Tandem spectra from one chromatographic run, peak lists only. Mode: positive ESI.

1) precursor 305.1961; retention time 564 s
171.187 38
185.952 27
265.098 100
284.087 63
302.129 65
302.957 65
303.094 94
303.192 65

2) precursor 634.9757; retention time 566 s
164.968 15
202.929 13
226.951 73
227.952 23
252.873 15
270.248 19
294.934 28
329.058 18
345.901 13
347.171 15
362.923 100
363.924 15
381.324 19
389.174 15
430.918 48
431.918 20
492.878 18
498.896 27
499.918 15
512.304 16
545.229 12
599.891 17
631.106 13
632.316 14
632.443 13
632.780 15
632.822 13
633.101 18

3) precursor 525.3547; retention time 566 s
173.078 47
184.885 63
199.089 37
202.025 56
215.090 51
226.948 65
252.889 53
255.223 65
278.906 44
305.146 62
320.955 54
361.100 50
386.987 43
389.853 51
392.944 66
430.894 62
455.141 74
457.836 41
458.189 44
494.266 47
518.841 38
522.255 53
522.360 56
522.389 50
522.614 63
523.297 62
523.401 51
523.611 100

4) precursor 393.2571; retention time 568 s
226.957 100
256.969 55
355.263 70
356.258 43
375.156 23
390.310 61
391.014 29
391.108 57
391.178 66
391.213 51
391.265 33

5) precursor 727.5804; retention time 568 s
226.947 32
229.027 14
252.870 15
270.977 26
320.875 22
362.927 25
366.390 14
373.224 17
389.180 27
389.889 16
430.912 16
455.026 14
457.160 15
522.952 16
525.161 18
549.461 16
590.788 15
610.911 14
642.358 20
660.836 17
664.436 16
685.430 100
686.434 44
687.493 16
698.529 27
723.914 16
725.419 15
727.578 23

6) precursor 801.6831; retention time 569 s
134.175 37
158.964 35
226.946 97
241.049 63
270.986 53
292.967 48
362.927 100
367.886 38
392.918 36
430.920 52
459.948 40
498.913 47
526.304 46
529.920 35
568.881 35
594.928 36
596.890 36
620.408 36
685.426 42
690.493 35
717.416 35
731.534 38
735.446 38
738.266 41
741.405 39
770.833 34
787.871 43
800.059 48

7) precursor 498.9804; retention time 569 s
90.973 6
118.970 10
158.961 17
172.132 8
226.952 100
227.952 15
228.971 9
234.148 8
252.880 8
294.938 41
362.926 23
363.933 10
389.196 6
413.363 6
425.158 10
430.920 19
433.212 6
435.290 6
458.980 12
462.786 10
463.291 8
489.076 8
495.335 6
496.299 17
497.259 7
497.265 16
497.314 6
497.388 6

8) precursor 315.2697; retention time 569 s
107.961 70
215.050 100
226.955 87
245.107 68
312.993 79
313.159 83
313.205 100

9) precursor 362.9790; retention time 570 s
98.979 21
99.004 4
158.046 7
158.962 53
226.952 100
227.963 9
228.958 7
229.082 7
237.206 7
248.119 13
292.912 14
294.941 16
303.325 8
323.224 10
336.712 2
346.128 12
360.179 14
360.980 17
361.111 19
361.155 11
361.200 13
361.298 10

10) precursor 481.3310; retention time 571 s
158.964 83
229.239 29
254.941 63
265.955 54
306.898 21
317.122 57
332.795 70
345.022 46
352.147 67
414.257 71
430.917 60
439.151 54
441.125 52
441.158 75
447.298 71
447.950 59
474.879 22
478.289 52
479.237 100

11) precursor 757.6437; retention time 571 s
158.965 56
184.063 63
226.943 100
226.981 51
268.958 46
271.971 51
340.376 63
475.311 47
485.928 45
498.892 44
555.898 44
556.147 40
556.846 46
556.881 44
557.386 52
557.936 55
566.892 51
566.905 48
586.376 55
605.901 51
610.912 41
623.387 46
624.844 49
624.889 64
678.886 48
704.886 45
746.531 70
753.511 51

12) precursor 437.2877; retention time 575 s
135.008 64
197.062 22
227.074 46
233.968 54
322.869 73
357.160 66
366.950 45
371.163 18
389.183 57
405.715 93
406.742 100
434.205 63
435.211 46

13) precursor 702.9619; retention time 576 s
134.997 9
158.963 25
197.974 19
226.951 100
245.084 9
282.882 9
285.132 9
294.938 19
295.964 11
359.884 12
362.931 47
364.884 9
364.933 10
367.214 9
401.929 10
417.340 11
430.912 25
431.916 9
498.900 14
563.836 9
566.892 55
568.918 16
632.393 10
634.866 11
669.509 9
699.030 15
699.362 9
699.530 34

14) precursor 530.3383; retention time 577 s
136.039 55
150.054 70
226.951 100
243.936 37
256.959 41
270.975 52
294.928 51
306.894 45
307.979 41
326.987 51
329.251 53
352.883 36
354.882 62
393.201 10
418.154 51
430.906 48
461.241 52
464.915 51
465.215 40
487.967 41
502.865 49
507.189 21
527.289 38
527.468 49
527.582 32
528.290 42
528.432 40

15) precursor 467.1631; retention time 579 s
210.051 70
218.068 43
220.080 55
226.952 46
227.110 36
265.955 100
270.964 59
296.765 15
328.186 64
333.942 65
385.173 53
401.235 65
403.154 72
423.157 73
430.932 55
437.949 16
461.266 68
464.309 50
465.185 45
465.223 53
465.373 34

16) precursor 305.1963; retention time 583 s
104.992 59
170.102 46
197.977 48
217.963 54
239.029 68
262.910 41
303.093 100
303.117 54
303.147 55
303.228 37

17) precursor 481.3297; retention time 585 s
206.882 100
216.918 73
325.165 46
413.269 61
439.138 59
441.131 75
442.132 48
443.149 36
479.294 86

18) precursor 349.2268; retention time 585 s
206.983 67
286.120 45
288.197 58
347.094 88
347.146 100

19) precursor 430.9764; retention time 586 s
158.962 14
183.104 7
203.990 3
213.009 5
225.004 4
226.950 100
227.002 9
227.086 3
227.953 9
228.952 5
235.859 3
240.792 3
277.108 7
294.943 13
296.104 6
296.992 5
320.870 6
323.155 7
361.675 5
362.933 7
364.876 6
387.019 5
387.254 6
388.277 6
428.342 10
429.191 8
429.261 8
429.313 14

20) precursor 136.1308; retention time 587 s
106.065 36
107.076 26
120.079 54
121.086 100
121.129 30
122.095 33
134.079 76
134.094 30

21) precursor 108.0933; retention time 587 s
106.061 100

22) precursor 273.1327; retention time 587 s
102.088 65
135.005 100
140.105 82
142.119 79
213.125 79
215.105 82
217.115 84
229.076 67
254.151 60
271.076 81
271.124 51
271.300 61

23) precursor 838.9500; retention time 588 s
158.958 18
189.051 14
197.985 12
226.950 100
231.068 11
265.971 13
270.986 12
295.948 11
295.975 10
362.926 79
406.964 11
430.913 29
569.375 10
690.812 14
702.851 29
702.857 23
718.963 11
767.330 11
770.841 15
786.290 11
801.849 11
802.317 10
804.850 11
812.313 12
835.348 10
835.811 10
837.324 11
838.943 10

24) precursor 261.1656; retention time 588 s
259.077 41
259.117 100

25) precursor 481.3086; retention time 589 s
217.103 62
226.955 60
229.959 23
259.069 65
292.806 42
305.140 34
323.224 62
343.213 38
365.189 57
371.164 43
410.255 86
410.995 22
416.938 46
439.133 62
441.141 57
478.175 35
478.280 40
479.146 45
479.240 100
479.272 63
479.303 55
479.425 38

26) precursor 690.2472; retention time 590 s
226.947 100
265.958 50
270.966 50
281.972 42
314.314 57
328.930 57
362.922 44
363.942 56
364.888 42
441.250 44
505.362 49
527.975 46
556.843 49
556.890 51
558.854 53
573.174 47
619.538 47
626.852 42
636.890 42
654.383 53
670.174 64
673.139 46
673.450 46
686.937 47
687.124 70
687.386 49
687.482 47
688.462 60

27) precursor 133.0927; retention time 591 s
83.047 10
98.960 36
106.063 100
107.081 57
107.942 29
116.103 44
117.038 46
118.050 54
118.061 95
119.056 60
119.890 32
120.080 49
121.089 55
127.017 32
131.061 52

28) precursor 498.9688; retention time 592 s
158.962 7
226.951 100
227.221 3
227.958 10
228.059 9
228.950 9
231.264 3
294.935 10
295.933 5
320.856 7
329.262 8
362.930 20
366.067 10
377.059 7
430.929 8
453.251 6
458.927 7
476.958 8
495.379 7
495.902 9
496.269 10
496.500 10
497.234 10
497.276 6

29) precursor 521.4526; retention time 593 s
158.070 97
184.882 72
226.949 73
270.320 64
315.224 64
317.908 73
320.866 38
321.858 77
327.249 63
356.280 11
377.271 53
378.265 50
388.841 53
390.852 31
423.299 20
439.145 63
446.955 12
455.166 44
464.159 25
473.460 47
480.190 12
481.434 33
518.366 53
518.810 59
519.315 53
519.374 64
519.449 63
519.839 100

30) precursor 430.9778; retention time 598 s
138.926 2
158.965 14
184.884 5
196.986 6
197.008 7
215.095 8
226.951 100
227.199 1
227.951 10
228.286 2
229.246 2
229.946 1
294.934 5
318.887 9
331.190 6
362.916 19
362.940 11
365.734 2
388.263 4
389.185 4
410.356 6
415.264 7
428.225 7
429.311 19

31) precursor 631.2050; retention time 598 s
133.990 38
134.992 30
158.962 71
226.953 75
226.981 30
270.984 35
294.943 49
300.997 35
315.002 28
315.172 30
362.925 85
367.275 32
389.163 34
409.198 46
418.931 29
427.857 28
429.323 29
430.912 100
498.904 31
501.924 37
518.209 31
566.893 37
567.921 40
599.385 33
627.339 34
628.404 32
629.386 32
629.484 31

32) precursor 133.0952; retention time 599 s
92.046 13
103.952 19
106.062 23
107.069 49
116.045 21
118.049 29
119.068 22
121.087 100
131.063 31
131.084 12

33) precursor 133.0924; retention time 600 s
92.043 53
117.047 100

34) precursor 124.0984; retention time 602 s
106.059 8
107.075 11
120.088 6
121.094 13
122.094 100

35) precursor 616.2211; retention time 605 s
213.102 54
226.945 63
243.930 58
265.955 48
268.903 79
309.328 87
362.922 89
363.927 77
381.286 25
391.034 10
430.912 81
480.998 50
481.151 67
482.212 65
564.862 100
592.822 35
613.581 54
614.454 54
614.552 40

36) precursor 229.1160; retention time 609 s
95.045 27
105.032 20
105.085 5
106.036 26
116.945 15
117.961 15
118.949 26
128.960 16
130.965 9
135.965 16
140.058 17
142.998 18
144.953 19
144.994 20
145.954 30
147.951 19
151.039 100
152.042 26
156.969 11
159.942 24
161.056 19
163.949 25
173.020 23
186.977 19
192.944 15
213.058 19
227.154 17
227.197 20

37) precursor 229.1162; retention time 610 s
95.047 22
100.955 10
105.030 19
106.039 16
108.019 14
116.952 11
117.959 9
124.114 12
128.965 12
130.099 11
142.991 9
143.961 10
144.984 11
145.951 16
147.961 11
151.038 100
152.040 9
160.951 9
163.933 9
163.959 9
170.951 11
173.008 11
176.060 11
181.916 11
186.952 10
187.977 10
188.977 10
227.069 12

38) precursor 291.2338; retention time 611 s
103.051 7
105.070 13
105.950 8
115.049 10
118.042 22
118.063 13
123.047 13
133.061 43
134.064 9
157.119 8
160.121 7
161.061 100
162.059 8
177.085 11
178.062 20
178.183 13
179.069 61
195.921 8
224.900 13
237.991 10
244.114 10
251.880 16
260.891 14
270.890 7
273.026 8
273.224 11
282.019 9
285.058 8

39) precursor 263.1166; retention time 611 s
105.956 56
131.932 55
132.040 59
139.047 66
153.055 69
157.039 50
172.950 61
176.062 56
179.071 58
190.067 61
205.074 62
206.086 64
208.957 62
218.079 69
219.133 59
220.133 61
222.923 72
232.071 75
233.075 78
234.094 64
234.897 66
243.874 64
244.005 100
245.084 73
249.251 78
257.049 50
261.061 70
261.132 53

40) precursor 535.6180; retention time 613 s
95.079 21
115.074 14
126.090 15
127.147 30
136.113 17
182.162 22
197.145 24
207.171 16
219.204 36
220.200 18
227.197 13
235.214 13
237.224 65
238.231 16
239.229 15
240.224 21
255.233 100
256.242 26
269.267 23
279.305 14
285.275 26
286.285 25
296.272 24
349.347 19
490.809 20
502.404 13
533.364 22
533.525 30

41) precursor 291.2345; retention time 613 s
160.126 19
161.059 100
179.075 41
180.073 20

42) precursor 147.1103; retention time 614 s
103.950 61
104.047 30
105.054 62
105.954 26
116.971 35
117.046 42
121.968 38
123.962 37
124.962 24
126.059 16
131.059 38
131.959 38
133.073 25
133.955 100

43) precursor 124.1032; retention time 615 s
103.952 9
106.062 12
107.068 16
109.075 10
120.084 12
121.086 17
122.094 100
122.129 5

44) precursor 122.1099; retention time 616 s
92.042 62
106.065 100
107.069 63
120.082 91

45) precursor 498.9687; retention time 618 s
158.960 20
197.982 22
226.949 65
319.109 10
320.183 9
341.159 22
362.929 34
363.074 4
364.926 14
367.134 18
430.915 100
431.900 19
432.926 18
452.370 22
456.353 17
458.945 23
459.371 17
461.404 19
463.303 5
476.958 14
495.403 36
495.897 44
496.318 5
496.371 18
497.232 18

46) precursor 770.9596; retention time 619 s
158.962 50
226.949 23
228.988 16
280.974 28
285.118 14
362.925 31
365.066 15
391.183 32
404.950 34
430.899 30
430.928 100
456.837 38
498.905 23
499.910 35
543.401 14
564.469 29
566.904 29
567.878 35
568.300 25
573.501 10
602.966 31
609.069 35
634.858 28
641.144 27
703.878 31
705.172 29
726.787 35
768.750 51

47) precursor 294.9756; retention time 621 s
90.972 12
158.959 15
160.131 17
179.071 15
180.953 16
226.951 100
227.953 21
228.164 5
228.898 8
229.241 10
293.243 40

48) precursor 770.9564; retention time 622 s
158.965 40
185.895 26
226.948 100
264.930 25
294.944 59
362.921 58
364.922 29
409.242 32
430.994 30
437.187 25
437.895 21
498.908 27
499.888 23
513.386 22
545.272 23
566.870 23
566.905 24
582.691 23
602.384 23
634.868 50
635.887 26
636.854 24
640.202 22
664.816 24
702.263 22
702.872 27
715.422 44
768.789 33

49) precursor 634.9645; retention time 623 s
108.945 21
151.036 21
158.967 17
226.954 48
227.951 21
258.054 23
265.964 13
295.916 26
323.170 19
329.247 23
352.124 15
362.926 100
363.942 20
430.908 31
431.933 37
444.986 15
498.912 51
503.159 16
553.308 21
571.503 15
616.310 17
631.443 15
631.528 16
632.124 25
632.428 29
632.574 27
633.259 16
633.435 23

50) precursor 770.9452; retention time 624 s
158.960 27
226.948 100
243.188 24
265.954 23
282.985 21
294.938 20
300.996 28
362.910 10
370.087 26
409.262 12
410.261 28
437.183 21
474.687 3
485.223 24
518.838 25
634.869 49
634.908 25
635.890 18
660.928 27
701.225 25
701.478 16
703.640 23
754.517 25
767.471 14
767.851 27
768.590 20
768.761 14
769.031 20

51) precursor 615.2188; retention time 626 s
132.980 70
147.996 96
184.887 64
226.935 75
226.956 72
286.014 68
299.068 62
313.304 60
342.905 70
344.968 55
355.059 41
356.057 68
409.244 85
418.029 45
441.402 41
458.836 66
515.898 77
532.870 62
545.223 100
547.968 55
571.404 43
595.394 60
611.968 83
612.533 53
612.570 53
612.755 87
613.169 53
613.331 60

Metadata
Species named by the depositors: Homo sapiens
MS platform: maXis
Project: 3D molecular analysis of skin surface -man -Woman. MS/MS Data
